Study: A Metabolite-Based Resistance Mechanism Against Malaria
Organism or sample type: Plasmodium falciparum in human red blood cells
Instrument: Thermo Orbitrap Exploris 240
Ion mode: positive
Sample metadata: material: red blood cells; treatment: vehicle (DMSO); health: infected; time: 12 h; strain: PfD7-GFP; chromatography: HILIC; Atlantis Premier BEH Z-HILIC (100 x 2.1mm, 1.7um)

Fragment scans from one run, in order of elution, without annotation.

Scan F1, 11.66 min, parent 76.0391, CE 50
**major (30-100%)** 58.7253,51.5719,40.7308

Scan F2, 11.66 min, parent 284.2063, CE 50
**major (30-100%)** 149.4659,118.0815,81.0551,56.2208

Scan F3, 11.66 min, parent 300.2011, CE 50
**major (30-100%)** 249.7359,159.7161,154.8283,147.4312,136.4719,106.9834,68.4221,62.6270,55.3925

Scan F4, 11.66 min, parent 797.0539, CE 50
**major (30-100%)** 787.9233,723.7692,709.1151,701.6728,692.8457,655.1848,633.0119,623.6100,558.6257,526.3501,474.2576,465.6602,442.2714,439.5453,434.2961,430.2165,425.2705,419.5505

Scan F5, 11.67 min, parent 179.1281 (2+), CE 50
**major (30-100%)** 228.1698,152.0704,84.0806,70.0649
**moderate (10-30%)** 340.2211,229.1546,183.1501,179.1287,147.6126,124.0758,92.0784,85.0648,67.0542,60.0808
**minor (0-10%)** 169.0966,59.0730,58.0650,56.0495

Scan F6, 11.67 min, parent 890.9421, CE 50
**major (30-100%)** 469.5460

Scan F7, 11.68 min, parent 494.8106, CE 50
**major (30-100%)** 457.6281,220.5889,150.7290,133.7797,133.3383,124.8512,111.7923,98.4616

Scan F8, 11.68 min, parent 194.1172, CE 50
**major (30-100%)** 194.1167,135.0439
**moderate (10-30%)** 107.0493,58.0651

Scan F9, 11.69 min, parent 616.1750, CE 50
**major (30-100%)** 616.1766,557.1657,498.1464,497.1424
**moderate (10-30%)** 473.4077,300.0076,179.9545,174.1446

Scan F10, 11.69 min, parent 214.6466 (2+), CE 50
**major (30-100%)** 314.8445,277.1083,111.6228,111.2138,105.1637,56.0633

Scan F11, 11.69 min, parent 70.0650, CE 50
**major (30-100%)** 70.0652
**moderate (10-30%)** 64.4035

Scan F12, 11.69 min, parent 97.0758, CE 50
**major (30-100%)** 97.0760
**moderate (10-30%)** 80.3719

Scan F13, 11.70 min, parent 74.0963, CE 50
**major (30-100%)** 74.0964
**moderate (10-30%)** 46.0651

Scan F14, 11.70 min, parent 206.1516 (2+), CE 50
**major (30-100%)** 206.1518,84.0807,58.0651
**moderate (10-30%)** 241.1551,70.0651,60.0807
**minor (0-10%)** 240.1702,195.1495,184.1569,183.1488,161.6287,144.1384,143.1542,138.0912,128.1072,98.0959,85.0836,59.0728

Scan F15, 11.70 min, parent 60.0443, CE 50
**major (30-100%)** 60.0443,43.0178
**minor (0-10%)** 42.0337

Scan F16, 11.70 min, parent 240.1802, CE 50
**major (30-100%)** 190.1726,170.6754,122.6413,94.4176,90.8102

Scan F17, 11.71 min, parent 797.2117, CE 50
**major (30-100%)** 488.1525,222.9744,110.0712,86.0961,84.9635,84.0809

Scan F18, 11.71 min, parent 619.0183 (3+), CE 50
**major (30-100%)** 543.9576,166.0878

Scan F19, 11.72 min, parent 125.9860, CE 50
**major (30-100%)** 121.6504,108.0446,88.3399,86.7558,84.9597,65.5637,53.1500,49.8898,41.7353

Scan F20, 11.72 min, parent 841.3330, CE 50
**major (30-100%)** 129.1026,110.0712
**moderate (10-30%)** 136.0876,120.0810

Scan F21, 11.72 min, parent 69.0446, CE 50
**major (30-100%)** 69.0444
**moderate (10-30%)** 59.2199,56.6276,52.1375,49.7501,42.0736

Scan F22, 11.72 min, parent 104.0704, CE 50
**major (30-100%)** 58.0651

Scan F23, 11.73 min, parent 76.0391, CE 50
**major (30-100%)** 46.2497,44.5661,43.1778,41.9940,40.6025

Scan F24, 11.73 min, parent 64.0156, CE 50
**major (30-100%)** 49.7511

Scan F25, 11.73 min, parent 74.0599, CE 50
**major (30-100%)** 46.0650
**minor (0-10%)** 74.0600

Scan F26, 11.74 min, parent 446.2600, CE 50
**major (30-100%)** 132.8977,120.0308,80.9013,70.0649

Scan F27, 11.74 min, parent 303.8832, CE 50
**major (30-100%)** 91.0540,58.0651
**moderate (10-30%)** 212.2376
**minor (0-10%)** 130.9359

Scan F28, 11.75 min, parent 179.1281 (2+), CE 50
**major (30-100%)** 228.1703,179.1288,84.0807,70.0651
**moderate (10-30%)** 340.2229,229.1541,183.1489,169.0971,152.0704,147.6120,124.0753,96.0809,92.0782,85.0647,67.0541
**minor (0-10%)** 60.0808,59.0729,58.0652

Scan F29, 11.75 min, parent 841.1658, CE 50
**major (30-100%)** 551.3093

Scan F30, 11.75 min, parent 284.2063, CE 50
**major (30-100%)** 228.4363,145.0706,78.4075

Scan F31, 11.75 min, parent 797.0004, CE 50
**major (30-100%)** 702.9598,637.4728

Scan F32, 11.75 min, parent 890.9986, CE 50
**major (30-100%)** 3755.9441,1789.0337,1058.3879

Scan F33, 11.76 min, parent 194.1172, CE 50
**major (30-100%)** 194.1166,135.0440,58.0653
**moderate (10-30%)** 107.0489

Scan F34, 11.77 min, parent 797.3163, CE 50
**major (30-100%)** 483.9217,314.2348,240.1300,215.7794,110.0713,86.0962,84.0807
**moderate (10-30%)** 246.0060,143.8414

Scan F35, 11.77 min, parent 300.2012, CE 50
**major (30-100%)** 145.8804,130.4659,130.3838,82.1696,79.7270,79.5565,74.1835

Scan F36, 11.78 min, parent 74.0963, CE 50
**major (30-100%)** 74.0964
**minor (0-10%)** 46.0651

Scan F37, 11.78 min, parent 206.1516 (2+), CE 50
**major (30-100%)** 206.1518,84.0807,58.0650
**moderate (10-30%)** 241.1544,70.0651,60.0806
**minor (0-10%)** 354.2388,240.1698,195.1486,184.1569,183.1493,138.0915,130.0861,128.1070,98.0967,85.0649,59.0727,56.0495

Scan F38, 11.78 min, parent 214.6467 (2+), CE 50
**major (30-100%)** 294.2206,290.5881,278.2758,270.5648,254.3453,228.1706,214.6467,140.2963,84.0810,61.0300

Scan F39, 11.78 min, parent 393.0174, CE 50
**major (30-100%)** 299.2918,256.9793,181.0095,159.0284,142.9485

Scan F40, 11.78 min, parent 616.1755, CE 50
**major (30-100%)** 616.1758,557.1655,498.1509,497.1432
**moderate (10-30%)** 535.5869,483.1294,452.0145

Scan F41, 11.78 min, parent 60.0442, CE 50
**major (30-100%)** 60.0444,43.0178
**minor (0-10%)** 53.8039,42.0339

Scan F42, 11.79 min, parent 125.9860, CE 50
**major (30-100%)** 108.0444,84.9599,51.0323

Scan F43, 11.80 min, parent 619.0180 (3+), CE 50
**major (30-100%)** 705.2543,409.1710,381.6243

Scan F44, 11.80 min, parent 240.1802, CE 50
**major (30-100%)** 219.7597,147.9045,92.0515,58.0652

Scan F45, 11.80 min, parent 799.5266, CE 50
**major (30-100%)** 445.7364,292.0485,204.2243,163.1281

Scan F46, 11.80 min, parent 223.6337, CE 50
**major (30-100%)** 208.6666,169.1811,166.6596,129.3289,113.1470,90.7417,70.0654,52.3740

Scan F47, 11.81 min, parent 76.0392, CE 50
**major (30-100%)** 76.0940,76.0393

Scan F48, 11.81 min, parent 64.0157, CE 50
**major (30-100%)** 45.6409,45.0515

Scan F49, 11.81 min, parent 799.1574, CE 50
**major (30-100%)** 639.5317,582.7897,244.5087,110.0713,96.5055,95.2784,94.6561

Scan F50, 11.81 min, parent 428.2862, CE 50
**major (30-100%)** 428.2869,273.7336,272.9692,70.0651,53.0293

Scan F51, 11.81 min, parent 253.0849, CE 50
**major (30-100%)** 253.0856,207.0830,119.9885,79.9867

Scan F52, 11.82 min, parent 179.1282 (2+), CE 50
**major (30-100%)** 228.1706,179.1287,84.0807,70.0650
**moderate (10-30%)** 340.2231,229.1535,183.1484,152.0704,147.6125,92.0781,85.0648,67.0542,60.0808,58.0652
**minor (0-10%)** 169.0971,124.0760,96.0809,59.0728

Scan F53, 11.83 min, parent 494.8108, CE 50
**major (30-100%)** 349.6342,273.2852,249.1256,226.5956,132.4167,113.1977

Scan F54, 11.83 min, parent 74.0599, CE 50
**major (30-100%)** 46.0651
**minor (0-10%)** 74.0604

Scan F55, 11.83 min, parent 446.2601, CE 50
**major (30-100%)** 405.3909,305.2805,290.9421,227.9641,159.1532,146.1810,70.0652

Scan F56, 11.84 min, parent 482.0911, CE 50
**major (30-100%)** 137.0464,110.1300,83.6645,78.8140,73.8608,62.5190,58.2247

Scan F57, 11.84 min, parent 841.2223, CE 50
**major (30-100%)** 551.5327

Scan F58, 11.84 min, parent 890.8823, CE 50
**major (30-100%)** 3372.2966,2489.2153,1355.5690

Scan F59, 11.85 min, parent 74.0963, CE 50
**major (30-100%)** 74.0964
**moderate (10-30%)** 46.0651

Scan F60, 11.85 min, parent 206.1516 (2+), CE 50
**major (30-100%)** 206.1519
**moderate (10-30%)** 241.1546,84.0807,70.0651,60.0806,58.0650
**minor (0-10%)** 242.2242,184.1569,183.1486,138.0916,128.1069,87.9589,85.0843,78.9618,76.6016,65.0404,64.3860,59.0730

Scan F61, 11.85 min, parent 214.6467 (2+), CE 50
**major (30-100%)** 382.5774,294.2188,278.3850,228.1713,84.0809,70.0651,67.0544,51.7297
**moderate (10-30%)** 105.6792,98.4628,90.0247

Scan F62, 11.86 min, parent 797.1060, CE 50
**major (30-100%)** 120.0811,110.0709,86.0962,84.0807
**moderate (10-30%)** 129.1026

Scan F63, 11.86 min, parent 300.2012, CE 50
**major (30-100%)** 237.7258,95.1500,68.8586,66.2023,51.0182

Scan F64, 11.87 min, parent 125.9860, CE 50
**major (30-100%)** 108.0449,84.9596,48.0752

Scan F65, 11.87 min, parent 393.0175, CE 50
**major (30-100%)** 345.1645,322.2531,256.9790,194.0867,181.0098,142.9491,108.1067,81.9095

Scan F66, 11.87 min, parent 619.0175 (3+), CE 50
**major (30-100%)** 824.2358,597.1667,569.4337,464.5645,417.2253,316.6664,300.9341,208.3253,173.1017,151.7685

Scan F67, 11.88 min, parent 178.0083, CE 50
**major (30-100%)** 174.3384,161.0645,130.9843,56.4923

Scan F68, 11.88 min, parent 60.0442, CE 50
**major (30-100%)** 60.0443,43.0178
**minor (0-10%)** 43.2708,42.0338

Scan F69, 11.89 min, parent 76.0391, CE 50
**major (30-100%)** 76.0396,42.3247

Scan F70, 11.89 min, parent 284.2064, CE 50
**major (30-100%)** 124.0173,110.1916,63.4409

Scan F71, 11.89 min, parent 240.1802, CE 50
**major (30-100%)** 94.1443,62.5859,58.1831

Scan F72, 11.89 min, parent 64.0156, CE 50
**major (30-100%)** 60.9112,60.4469,58.2938,57.3919,53.6552,53.1978,51.6527,51.3631,50.1305,49.7780,48.5343,46.3940,44.0696,43.9571,43.9475,43.5397,41.7542,40.8400

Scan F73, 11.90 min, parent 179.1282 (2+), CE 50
**major (30-100%)** 228.1708,84.0807,70.0650
**moderate (10-30%)** 340.2233,229.1536,183.1490,179.1289,152.0706,147.6125,96.0806,92.0782,85.0647,67.0542,58.0651
**minor (0-10%)** 169.0975,142.0862,124.0762,60.0808

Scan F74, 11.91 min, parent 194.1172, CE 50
**major (30-100%)** 194.1178,135.0439
**moderate (10-30%)** 107.0493,58.0651
